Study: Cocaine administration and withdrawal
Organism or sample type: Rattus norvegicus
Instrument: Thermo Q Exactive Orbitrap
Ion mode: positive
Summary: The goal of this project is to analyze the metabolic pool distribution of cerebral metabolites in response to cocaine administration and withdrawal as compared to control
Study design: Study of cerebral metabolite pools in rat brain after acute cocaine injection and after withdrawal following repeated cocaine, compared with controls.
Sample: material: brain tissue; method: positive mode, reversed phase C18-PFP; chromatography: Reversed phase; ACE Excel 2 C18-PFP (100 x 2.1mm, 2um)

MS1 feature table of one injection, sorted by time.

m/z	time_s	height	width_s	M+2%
747.8	191	2.6e4	7	-
277.1	191	2.8e4	2	-
981.4	191	2.6e4	3	-
359.2	192	4.1e4	2	-
216.3	192	3.7e4	4	-
228.1	192	3.7e4	4	-
176.1	192	2.9e4	19	-
734.3	192	2.6e4	5	-
360.3	192	2.6e4	2	-
587.8	192	9.1e4	2	-
525.4	192	4.2e4	2	-
503.2	192	4.0e4	2	-
915.1	192	2.9e4	3	-
583.3	193	8.5e4	3	-
723.2	193	4.9e4	3	-
792.0	193	4.9e4	3	-
881.2	193	3.5e4	3	-
602.5	193	2.9e4	5	-
770.9	193	8.2e4	3	-
785.2	193	6.9e4	4	-
588.4	193	5.7e4	3	-
159.1	193	3.0e4	20	-
881.8	193	2.9e4	3	-
762.9	193	1.1e5	1	-
698.2	193	6.2e4	3	-
721.2	193	5.6e4	3	-
362.2	193	4.6e4	3	-
923.5	193	4.3e4	3	-
361.2	193	3.7e4	2	-
938.7	193	3.4e4	3	-
616.8	193	3.2e4	4	-
604.5	193	2.8e4	2	-
625.6	193	2.6e4	3	-
697.8	194	5.0e4	3	-
706.3	194	4.7e4	3	-
904.7	194	4.3e4	3	-
232.1	194	3.9e4	3	-
250.1	194	3.8e4	3	-
705.2	194	3.3e4	5	-
370.4	194	3.0e4	3	-
809.0	194	2.6e4	3	-
892.8	194	4.6e4	4	-
911.6	194	4.0e4	3	-
313.2	194	3.8e4	3	-
732.2	194	3.7e4	5	-
727.3	194	3.5e4	4	-
729.3	194	3.3e4	2	-
710.1	194	3.0e4	3	-
943.9	194	2.9e4	3	-
968.8	194	2.6e4	4	-
718.5	195	9.4e4	3	-
495.1	195	7.3e4	1	-
496.2	195	5.7e4	2	-
664.5	195	6.4e4	2	-
813.6	195	4.4e4	2	-
723.6	195	4.3e4	5	-
791.0	195	3.6e4	3	-
669.1	195	3.5e4	3	-
714.2	195	3.2e4	3	-
994.7	196	9.7e4	2	16
315.2	196	7.1e4	2	-
316.2	196	5.2e4	2	-
94.9	196	3.4e4	3	-
726.5	196	2.6e4	8	-
638.4	196	4.6e4	2	-
723.3	196	4.5e4	3	-
888.7	196	3.6e4	3	-
745.9	196	2.7e4	3	-
550.4	196	2.6e4	3	-
902.8	196	8.5e4	2	-
328.1	196	2.9e4	2	-
296.2	196	2.7e4	3	-
177.0	197	3.7e4	20	-
764.7	197	3.4e4	7	-
187.0	197	7.5e4	21	-
740.9	197	6.9e4	2	-
194.1	197	5.4e4	6	-
759.4	197	4.8e4	3	-
547.1	197	4.5e4	2	-
207.0	197	3.1e4	18	-
192.2	198	6.0e4	2	-
213.0	198	5.1e4	9	-
743.9	198	5.1e4	3	-
744.5	198	2.7e4	3	-
248.0	198	6.3e4	2	-
764.2	198	4.3e4	4	-
247.3	198	4.2e4	2	-
798.0	198	4.1e4	3	-
569.5	198	3.1e4	3	-
780.7	198	2.9e4	3	-
462.4	199	4.8e4	2	-
463.4	199	4.3e4	2	-
913.8	199	3.1e4	3	-
461.7	199	3.0e4	3	-
632.6	199	2.7e4	2	-
768.9	199	2.6e4	4	-
782.5	200	8.6e4	2	-
813.6	200	3.2e4	3	-
173.0	200	5.5e4	31	-
753.1	200	5.1e4	7	-
635.8	200	4.0e4	3	-
648.4	200	3.7e4	3	-
732.9	200	3.0e4	3	-
333.1	200	2.8e4	3	-
876.2	201	8.8e4	3	-
794.6	201	5.8e4	5	-
300.9	201	5.5e4	2	-
867.3	201	3.1e4	5	-
707.3	201	7.9e4	3	-
924.6	201	7.6e4	2	-
703.2	201	6.2e4	3	-
701.0	201	5.3e4	4	-
795.0	201	4.6e4	5	-
967.8	201	4.0e4	2	-
682.4	201	3.9e4	2	-
875.9	201	3.9e4	3	-
231.1	201	3.5e4	3	-
350.2	201	3.4e4	3	-
197.0	202	1.1e5	5	-
702.4	202	5.9e4	3	-
280.2	202	5.1e4	3	-
860.1	202	5.1e4	3	-
172.2	202	4.5e4	28	-
683.6	202	3.8e4	3	-
707.9	202	3.3e4	5	-
594.3	202	3.2e4	3	-
80.3	202	3.1e4	35	-
838.8	202	2.9e4	3	-
303.1	202	2.6e4	3	-
911.5	202	2.6e4	3	-
214.0	202	1.1e5	4	-
645.2	202	5.2e4	3	-
839.6	202	3.6e4	3	-
238.1	202	2.8e4	2	-
948.4	202	5.0e4	3	-
828.2	202	4.4e4	4	-
859.6	202	3.6e4	4	-
175.0	202	3.4e4	21	-
685.4	202	3.2e4	3	-
265.1	202	3.1e4	2	-
656.1	202	2.9e4	2	-
828.4	203	4.4e4	3	-
92.5	203	3.1e4	6	-
378.1	203	2.9e4	2	-
377.2	203	4.6e4	2	-
316.0	203	3.9e4	3	-
591.3	203	2.8e4	2	-
854.3	203	2.7e4	3	-
613.5	204	4.7e4	2	-
791.0	204	3.9e4	3	-
690.8	204	2.5e4	3	-
831.1	204	5.0e4	2	-
983.7	204	3.5e4	2	-
747.7	204	3.4e4	4	-
885.0	204	3.1e4	2	-
157.2	204	3.0e4	32	-
889.6	204	2.9e4	5	-
292.2	205	5.8e4	2	-
996.8	205	4.4e4	2	-
547.1	205	4.0e4	2	-
331.0	205	2.8e4	3	-
244.2	205	5.3e4	2	-
676.1	205	5.1e4	1	-
952.8	205	5.0e4	3	-
100.2	205	3.0e4	46	-
923.4	205	3.0e4	4	-
372.2	205	5.2e4	2	22
726.3	205	4.6e4	3	-
918.7	205	3.6e4	7	-
355.2	205	2.7e4	2	-
944.4	206	2.6e4	5	-
128.2	206	2.5e4	22	-
697.3	206	1.1e5	2	-
247.2	206	9.3e4	2	-
263.9	206	5.5e4	2	-
377.2	206	5.2e4	2	-
870.4	207	9.1e4	3	-
258.1	207	4.3e4	3	-
131.2	207	3.7e4	5	-
860.6	207	2.7e4	3	-
725.4	208	4.3e4	5	-
892.2	208	3.9e4	3	-
208.1	208	3.9e4	3	-
179.2	208	3.1e4	14	-
746.6	208	3.1e4	3	-
318.3	208	4.3e4	2	-
652.3	208	1.3e5	2	-
337.9	208	5.0e4	3	-
704.5	208	3.6e4	3	-
166.2	209	1.3e5	3	-
708.5	209	1.2e5	5	-
352.2	209	1.0e5	2	16
396.3	209	2.8e4	3	-
884.6	209	1.0e5	3	-
883.8	209	9.2e4	4	-
448.0	209	6.5e4	3	-
765.7	209	6.5e4	2	-
599.9	209	6.4e4	2	-
313.1	209	5.2e4	4	-
919.6	209	4.3e4	5	-
657.4	209	3.9e4	3	-
882.2	209	3.6e4	4	-
730.1	209	3.1e4	2	-
437.2	209	2.7e4	3	-
843.5	209	2.6e4	3	-
616.2	209	2.5e4	2	-
767.1	210	1.1e5	2	-
604.8	210	9.8e4	2	-
606.9	210	9.0e4	2	-
736.9	210	8.4e4	3	-
605.9	210	8.4e4	2	-
683.7	210	5.4e4	2	-
358.5	210	4.9e4	5	-
312.0	210	4.8e4	4	-
735.8	210	4.5e4	3	-
699.0	210	4.5e4	2	-
796.3	210	4.4e4	2	-
777.5	210	4.2e4	2	-
658.4	210	4.2e4	2	-
774.5	210	4.0e4	4	-
688.3	210	3.9e4	3	-
602.0	210	3.6e4	5	-
920.1	210	3.5e4	2	-
784.5	210	3.4e4	3	-
788.9	210	3.3e4	3	-
256.1	210	2.9e4	3	-
834.0	210	2.9e4	3	-
375.4	210	2.8e4	3	-
826.2	210	2.5e4	2	-
922.8	210	2.5e4	3	-
315.0	210	9.7e4	3	-
136.2	210	9.4e4	2	-
330.9	210	7.7e4	3	-
134.3	210	6.7e4	3	-
579.0	210	6.1e4	2	-
939.0	210	5.9e4	2	-
298.0	210	5.8e4	4	-
332.0	210	5.8e4	2	-
133.2	210	5.5e4	109	-
314.2	210	5.5e4	3	-
270.0	210	5.4e4	2	-
95.2	210	4.9e4	4	-
580.0	210	4.9e4	2	-
315.9	210	4.3e4	4	-
215.2	210	4.3e4	3	-
241.1	210	4.3e4	2	-
240.0	210	4.1e4	2	-
691.9	210	4.1e4	4	-
689.8	210	3.9e4	4	-
749.8	210	3.6e4	3	-
832.9	210	3.3e4	3	-
683.1	210	3.2e4	2	-
426.2	210	3.0e4	3	-
913.7	210	3.0e4	3	-
317.1	210	2.9e4	2	-
417.2	210	2.8e4	3	-
792.7	210	2.8e4	3	-
618.9	210	2.6e4	2	-
448.9	211	1.2e5	3	-
445.9	211	1.1e5	3	-
250.1	211	9.1e4	2	-
255.1	211	8.3e4	2	-
202.1	211	8.2e4	4	-
423.2	211	7.2e4	2	-
468.4	211	5.5e4	2	-
445.0	211	4.8e4	3	-
415.2	211	4.8e4	3	-
425.2	211	4.7e4	3	-
920.7	211	4.0e4	3	-
593.1	211	3.8e4	3	-
424.2	211	3.6e4	3	-
427.2	211	3.5e4	2	-
820.3	211	3.1e4	3	-
564.1	211	3.1e4	3	-
588.5	211	2.9e4	3	-
914.1	211	2.8e4	6	-
691.3	211	2.6e4	3	-
810.1	211	2.5e4	3	-
97.9	211	8.0e4	113	-
447.1	211	6.4e4	2	-
610.8	211	3.5e4	3	-
776.8	211	2.9e4	4	-
297.0	211	2.8e4	4	-
137.2	211	2.7e4	13	-
718.9	211	5.9e4	3	-
710.5	211	4.3e4	2	-
329.4	211	4.1e4	5	-
289.1	211	3.9e4	4	-
682.2	211	3.7e4	3	-
320.2	211	3.6e4	3	-
214.0	212	9.7e4	3	-
117.2	212	4.3e4	5	-
329.9	212	3.8e4	5	-
260.1	212	7.9e4	3	-
140.3	212	4.2e4	2	-
696.4	213	9.8e4	2	-
348.8	213	7.7e4	2	-
366.3	213	7.1e4	2	-
340.2	213	4.7e4	3	-
390.3	213	8.7e4	2	-
687.5	213	4.9e4	3	-
915.7	213	3.0e4	5	-
218.0	213	6.0e4	6	-
824.4	213	5.0e4	3	-
416.3	214	6.5e4	2	-
399.3	214	3.7e4	2	-
226.1	214	2.8e4	5	-
714.1	214	3.2e4	2	-
287.2	214	3.1e4	3	-
208.1	215	6.1e4	2	-
224.1	215	4.5e4	11	-
496.5	215	2.7e4	4	-
343.2	215	1.0e5	2	-
807.0	215	6.3e4	3	-
344.2	215	4.9e4	2	-
206.2	215	3.1e4	11	-
468.3	215	2.5e4	4	-
899.1	215	2.5e4	3	-
853.2	216	8.6e4	3	-
868.7	216	3.3e4	3	-
347.4	216	3.1e4	2	-
346.3	216	2.9e4	3	-
372.3	216	2.7e4	4	-
204.2	216	1.2e5	3	-
832.0	216	7.3e4	2	-
884.8	216	7.2e4	3	-
828.4	216	6.9e4	3	-
306.2	216	6.7e4	3	-
852.6	216	6.3e4	4	-
839.4	216	4.3e4	3	-
693.6	216	4.2e4	2	-
889.2	216	3.4e4	3	-
841.1	216	3.2e4	3	-
903.1	216	3.1e4	2	-
690.8	217	8.1e4	3	-
920.8	217	7.1e4	3	-
221.1	217	2.9e4	4	-
92.6	217	2.8e4	3	-
864.4	217	2.7e4	4	-
370.9	217	1.2e5	3	-
813.1	217	1.0e5	2	-
861.6	217	9.3e4	5	28
740.4	217	9.0e4	2	-
381.8	217	6.1e4	2	-
745.5	217	6.0e4	3	-
304.2	217	4.5e4	3	-
843.7	217	3.3e4	3	-
688.3	217	3.1e4	2	-
859.3	217	2.6e4	2	-
95.5	217	1.1e5	7	-
861.2	217	1.0e5	3	25
892.3	217	5.3e4	3	-
438.2	217	4.5e4	3	-
717.8	217	4.0e4	2	-
318.2	217	3.2e4	3	-
682.8	218	7.6e4	2	-
377.2	218	5.0e4	2	-
891.7	218	4.4e4	4	-
421.4	218	3.9e4	2	-
162.1	218	5.1e4	12	-
518.6	219	3.8e4	4	25
817.6	219	3.7e4	3	-
855.2	219	2.8e4	3	-
905.6	219	4.1e4	4	-
268.1	219	4.0e4	5	-
790.7	219	2.7e4	5	-
394.3	219	4.9e4	2	-
273.2	219	4.2e4	6	-
235.1	219	3.6e4	3	-
897.1	219	3.3e4	6	-
938.5	219	3.0e4	3	-
251.2	219	2.6e4	8	-
352.3	220	8.1e4	2	-
669.2	220	5.2e4	1	-
392.9	220	5.0e4	3	-
797.6	220	3.9e4	4	-
748.9	220	2.8e4	2	-
913.8	220	2.7e4	4	-
403.9	220	7.9e4	2	-
384.4	220	6.3e4	2	-
784.4	220	4.3e4	2	-
206.9	220	4.0e4	11	-
294.2	220	3.5e4	2	-
141.2	220	3.3e4	8	-
906.0	220	3.0e4	6	-
346.2	220	2.7e4	2	-
460.4	221	5.5e4	2	-
345.2	221	3.9e4	2	-
669.5	221	8.5e4	2	-
901.7	222	7.5e4	4	-
540.4	222	4.3e4	4	-
149.2	222	3.7e4	7	-
123.1	222	3.2e4	105	-
913.1	222	4.3e4	3	-
330.0	222	3.4e4	6	-
786.7	222	3.4e4	3	-
787.6	222	3.3e4	2	-
904.3	222	2.6e4	3	-
913.6	223	4.3e4	3	-
933.0	223	3.6e4	3	-
